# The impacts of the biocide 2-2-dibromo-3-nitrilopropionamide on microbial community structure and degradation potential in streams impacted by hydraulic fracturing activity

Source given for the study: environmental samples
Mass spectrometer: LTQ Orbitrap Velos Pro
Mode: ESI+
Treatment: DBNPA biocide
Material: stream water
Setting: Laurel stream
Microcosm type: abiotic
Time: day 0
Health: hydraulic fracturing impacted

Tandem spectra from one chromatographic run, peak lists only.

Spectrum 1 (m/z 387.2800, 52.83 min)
[m/z: 210.1492 Int.: 3 | m/z: 227.1758 Int.: 4 | m/z: 228.1598 Int.: 4 | m/z: 242.1754 Int.: 3 | m/z: 259.2021 Int.: 2 | m/z: 337.2126 Int.: 43 | m/z: 355.2232 Int.: 32 | m/z: 369.2387 Int.: 100]

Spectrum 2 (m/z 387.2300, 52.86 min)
[m/z: 210.1502 Int.: 3 | m/z: 227.1768 Int.: 4 | m/z: 228.1608 Int.: 4 | m/z: 242.1765 Int.: 4 | m/z: 259.2032 Int.: 2 | m/z: 337.2142 Int.: 45 | m/z: 355.2249 Int.: 32 | m/z: 369.2404 Int.: 100]

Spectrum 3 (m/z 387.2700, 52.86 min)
[m/z: 210.1502 Int.: 3 | m/z: 227.1768 Int.: 4 | m/z: 228.1609 Int.: 4 | m/z: 242.1765 Int.: 3 | m/z: 259.2032 Int.: 2 | m/z: 337.2142 Int.: 42 | m/z: 355.2249 Int.: 32 | m/z: 369.2404 Int.: 100]

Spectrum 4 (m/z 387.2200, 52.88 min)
[m/z: 210.1492 Int.: 3 | m/z: 227.1758 Int.: 4 | m/z: 228.1598 Int.: 4 | m/z: 242.1754 Int.: 3 | m/z: 259.2021 Int.: 2 | m/z: 337.2126 Int.: 44 | m/z: 355.2232 Int.: 32 | m/z: 369.2386 Int.: 100]

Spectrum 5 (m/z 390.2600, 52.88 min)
[m/z: 338.2159 Int.: 4 | m/z: 339.2180 Int.: 2 | m/z: 340.2206 Int.: 14 | m/z: 356.2270 Int.: 3 | m/z: 357.2285 Int.: 2 | m/z: 358.2310 Int.: 23 | m/z: 370.2419 Int.: 12 | m/z: 371.2450 Int.: 1 | m/z: 372.2469 Int.: 100]

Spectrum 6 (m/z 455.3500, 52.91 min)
[m/z: 209.1649 Int.: 23 | m/z: 210.1682 Int.: 21 | m/z: 226.1915 Int.: 8 | m/z: 227.1949 Int.: 7 | m/z: 336.2283 Int.: 8 | m/z: 337.2316 Int.: 23 | m/z: 418.3260 Int.: 8 | m/z: 436.3362 Int.: 100 | m/z: 437.3394 Int.: 9 | m/z: 455.3495 Int.: 96]

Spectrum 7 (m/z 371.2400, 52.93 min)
[m/z: 210.1488 Int.: 5 | m/z: 211.1523 Int.: 7 | m/z: 227.1754 Int.: 5 | m/z: 244.2020 Int.: 10 | m/z: 336.2281 Int.: 6 | m/z: 337.2122 Int.: 31 | m/z: 338.2156 Int.: 55 | m/z: 339.2181 Int.: 100 | m/z: 353.2551 Int.: 5 | m/z: 354.2386 Int.: 94]

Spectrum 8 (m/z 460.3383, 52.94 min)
[m/z: 245.1860 Int.: 7 | m/z: 335.2370 Int.: 100 | m/z: 378.1730 Int.: 10 | m/z: 382.2339 Int.: 9 | m/z: 385.2336 Int.: 24 | m/z: 400.2437 Int.: 9 | m/z: 415.1407 Int.: 8 | m/z: 415.2074 Int.: 14 | m/z: 415.2539 Int.: 41 | m/z: 442.2574 Int.: 17]

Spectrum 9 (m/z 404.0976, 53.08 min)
[m/z: 210.1490 Int.: 7 | m/z: 258.1882 Int.: 5 | m/z: 338.2408 Int.: 6 | m/z: 339.2121 Int.: 6 | m/z: 371.2442 Int.: 21 | m/z: 372.2473 Int.: 33 | m/z: 386.0674 Int.: 100 | m/z: 386.2364 Int.: 99 | m/z: 394.7859 Int.: 18 | m/z: 395.2780 Int.: 42]

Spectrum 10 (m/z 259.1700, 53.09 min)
[m/z: 100.1121 Int.: 8 | m/z: 114.0914 Int.: 17 | m/z: 128.0707 Int.: 9 | m/z: 209.1649 Int.: 50 | m/z: 210.1489 Int.: 7 | m/z: 214.1437 Int.: 3 | m/z: 224.1282 Int.: 5 | m/z: 227.1755 Int.: 27 | m/z: 241.1548 Int.: 14 | m/z: 242.1387 Int.: 100]

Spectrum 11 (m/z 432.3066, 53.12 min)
[m/z: 264.8520 Int.: 7 | m/z: 320.9175 Int.: 7 | m/z: 336.2181 Int.: 7 | m/z: 337.2071 Int.: 8 | m/z: 386.0866 Int.: 8 | m/z: 387.0909 Int.: 63 | m/z: 387.2487 Int.: 14 | m/z: 396.0497 Int.: 10 | m/z: 414.0800 Int.: 100 | m/z: 415.0624 Int.: 6]

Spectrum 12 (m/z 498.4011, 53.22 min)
[m/z: 337.2138 Int.: 30 | m/z: 354.2405 Int.: 20 | m/z: 355.2246 Int.: 22 | m/z: 382.2350 Int.: 16 | m/z: 454.2924 Int.: 11 | m/z: 454.3486 Int.: 10 | m/z: 481.3043 Int.: 52 | m/z: 481.3403 Int.: 100 | m/z: 482.2875 Int.: 17 | m/z: 482.3444 Int.: 33]

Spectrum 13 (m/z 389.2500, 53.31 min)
[m/z: 337.2125 Int.: 3 | m/z: 338.2155 Int.: 2 | m/z: 339.2184 Int.: 15 | m/z: 356.2262 Int.: 4 | m/z: 357.2285 Int.: 24 | m/z: 369.2383 Int.: 7 | m/z: 370.2419 Int.: 6 | m/z: 371.2444 Int.: 100 | m/z: 380.2725 Int.: 14 | m/z: 380.7744 Int.: 3]

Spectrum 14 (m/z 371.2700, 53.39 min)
[m/z: 210.1488 Int.: 2 | m/z: 227.1755 Int.: 4 | m/z: 244.2020 Int.: 12 | m/z: 336.2282 Int.: 8 | m/z: 337.2122 Int.: 34 | m/z: 338.2157 Int.: 30 | m/z: 339.2181 Int.: 12 | m/z: 352.0719 Int.: 2 | m/z: 353.2551 Int.: 6 | m/z: 354.2385 Int.: 100]

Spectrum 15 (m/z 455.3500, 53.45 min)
[m/z: 209.1649 Int.: 23 | m/z: 210.1683 Int.: 22 | m/z: 226.1915 Int.: 8 | m/z: 227.1949 Int.: 7 | m/z: 336.2283 Int.: 8 | m/z: 337.2316 Int.: 23 | m/z: 418.3261 Int.: 8 | m/z: 436.3362 Int.: 94 | m/z: 437.3394 Int.: 8 | m/z: 455.3495 Int.: 100]

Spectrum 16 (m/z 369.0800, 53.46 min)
[m/z: 210.1489 Int.: 18 | m/z: 227.1755 Int.: 5 | m/z: 228.1595 Int.: 7 | m/z: 242.1751 Int.: 8 | m/z: 337.2121 Int.: 100 | m/z: 350.0659 Int.: 15 | m/z: 351.0693 Int.: 18]

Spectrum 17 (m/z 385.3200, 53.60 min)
[m/z: 175.0024 Int.: 13 | m/z: 210.0792 Int.: 6 | m/z: 258.1818 Int.: 7 | m/z: 340.2594 Int.: 30 | m/z: 353.2070 Int.: 100 | m/z: 362.7880 Int.: 27 | m/z: 367.2211 Int.: 17 | m/z: 368.0765 Int.: 80 | m/z: 368.2182 Int.: 8 | m/z: 368.2543 Int.: 17]

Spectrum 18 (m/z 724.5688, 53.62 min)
[m/z: 383.1509 Int.: 8 | m/z: 498.3683 Int.: 12 | m/z: 527.8346 Int.: 8 | m/z: 580.4120 Int.: 9 | m/z: 608.4036 Int.: 34 | m/z: 679.4838 Int.: 8 | m/z: 680.4611 Int.: 13 | m/z: 681.4935 Int.: 27 | m/z: 689.4620 Int.: 16 | m/z: 707.4736 Int.: 100]

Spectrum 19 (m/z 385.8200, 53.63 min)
[m/z: 231.0694 Int.: 4 | m/z: 255.1707 Int.: 5 | m/z: 350.0662 Int.: 9 | m/z: 353.2071 Int.: 21 | m/z: 354.2097 Int.: 6 | m/z: 363.2921 Int.: 4 | m/z: 368.0769 Int.: 100 | m/z: 368.2171 Int.: 4 | m/z: 368.2546 Int.: 10 | m/z: 369.2391 Int.: 4]

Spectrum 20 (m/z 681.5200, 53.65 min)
[m/z: 209.1652 Int.: 2 | m/z: 336.2288 Int.: 4 | m/z: 337.2321 Int.: 3 | m/z: 435.3338 Int.: 7 | m/z: 436.3372 Int.: 12 | m/z: 453.3643 Int.: 3 | m/z: 454.3477 Int.: 2 | m/z: 644.4950 Int.: 2 | m/z: 662.5059 Int.: 12 | m/z: 681.5189 Int.: 100]

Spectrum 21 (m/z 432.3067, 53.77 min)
[m/z: 107.0408 Int.: 5 | m/z: 133.0894 Int.: 5 | m/z: 173.8660 Int.: 5 | m/z: 195.1988 Int.: 5 | m/z: 320.9197 Int.: 7 | m/z: 387.0901 Int.: 45 | m/z: 387.1657 Int.: 9 | m/z: 396.0516 Int.: 13 | m/z: 409.7161 Int.: 10 | m/z: 414.0802 Int.: 100]

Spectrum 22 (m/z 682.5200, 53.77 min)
[m/z: 209.1652 Int.: 1 | m/z: 336.2286 Int.: 2 | m/z: 337.2321 Int.: 3 | m/z: 338.2349 Int.: 2 | m/z: 435.3336 Int.: 3 | m/z: 436.3370 Int.: 8 | m/z: 437.3401 Int.: 9 | m/z: 645.4975 Int.: 2 | m/z: 663.5082 Int.: 16 | m/z: 682.5211 Int.: 100]

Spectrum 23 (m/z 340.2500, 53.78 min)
[m/z: 209.1650 Int.: 1 | m/z: 210.1490 Int.: 25 | m/z: 227.1756 Int.: 17 | m/z: 228.1596 Int.: 5 | m/z: 267.7227 Int.: 3 | m/z: 276.7278 Int.: 100 | m/z: 277.2295 Int.: 7 | m/z: 322.2488 Int.: 2 | m/z: 331.2542 Int.: 67 | m/z: 331.7559 Int.: 5]

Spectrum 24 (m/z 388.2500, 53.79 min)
[m/z: 227.1755 Int.: 2 | m/z: 228.1595 Int.: 1 | m/z: 242.1751 Int.: 1 | m/z: 337.2123 Int.: 22 | m/z: 338.2157 Int.: 7 | m/z: 355.2228 Int.: 31 | m/z: 356.2262 Int.: 5 | m/z: 364.7182 Int.: 2 | m/z: 369.2383 Int.: 100 | m/z: 370.2419 Int.: 17]

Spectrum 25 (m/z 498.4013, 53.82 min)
[m/z: 337.2121 Int.: 35 | m/z: 338.2153 Int.: 16 | m/z: 354.2383 Int.: 22 | m/z: 355.2227 Int.: 21 | m/z: 370.2415 Int.: 22 | m/z: 382.2337 Int.: 14 | m/z: 467.2946 Int.: 39 | m/z: 481.3026 Int.: 44 | m/z: 481.3377 Int.: 100 | m/z: 482.3428 Int.: 25]

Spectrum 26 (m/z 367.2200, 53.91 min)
[m/z: 209.1648 Int.: 8 | m/z: 236.1245 Int.: 4 | m/z: 245.1298 Int.: 9 | m/z: 349.0817 Int.: 4 | m/z: 349.2086 Int.: 13 | m/z: 349.7101 Int.: 4 | m/z: 350.0659 Int.: 24 | m/z: 357.2167 Int.: 6 | m/z: 358.2138 Int.: 100 | m/z: 358.7153 Int.: 41]

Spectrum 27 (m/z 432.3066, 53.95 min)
[m/z: 209.1646 Int.: 13 | m/z: 305.2217 Int.: 16 | m/z: 320.9193 Int.: 44 | m/z: 322.9161 Int.: 45 | m/z: 336.2279 Int.: 38 | m/z: 388.0923 Int.: 50 | m/z: 397.0543 Int.: 26 | m/z: 415.0820 Int.: 100 | m/z: 415.2606 Int.: 12 | m/z: 415.3074 Int.: 19]

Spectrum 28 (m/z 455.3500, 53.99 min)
[m/z: 209.1649 Int.: 23 | m/z: 210.1489 Int.: 6 | m/z: 210.1682 Int.: 22 | m/z: 226.1914 Int.: 8 | m/z: 227.1949 Int.: 7 | m/z: 336.2282 Int.: 9 | m/z: 337.2316 Int.: 23 | m/z: 418.3259 Int.: 8 | m/z: 436.3362 Int.: 94 | m/z: 455.3494 Int.: 100]

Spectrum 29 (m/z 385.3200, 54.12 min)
[m/z: 175.0025 Int.: 23 | m/z: 210.0786 Int.: 8 | m/z: 240.1595 Int.: 8 | m/z: 241.1550 Int.: 9 | m/z: 353.2071 Int.: 52 | m/z: 367.0924 Int.: 11 | m/z: 367.2203 Int.: 16 | m/z: 368.0765 Int.: 100 | m/z: 368.2179 Int.: 12 | m/z: 368.2544 Int.: 19]

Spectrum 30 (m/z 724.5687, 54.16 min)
[m/z: 337.2118 Int.: 10 | m/z: 498.3651 Int.: 8 | m/z: 580.4075 Int.: 8 | m/z: 608.4009 Int.: 15 | m/z: 671.0641 Int.: 4 | m/z: 671.4479 Int.: 5 | m/z: 680.4568 Int.: 6 | m/z: 681.4910 Int.: 16 | m/z: 689.4583 Int.: 18 | m/z: 707.4692 Int.: 100]
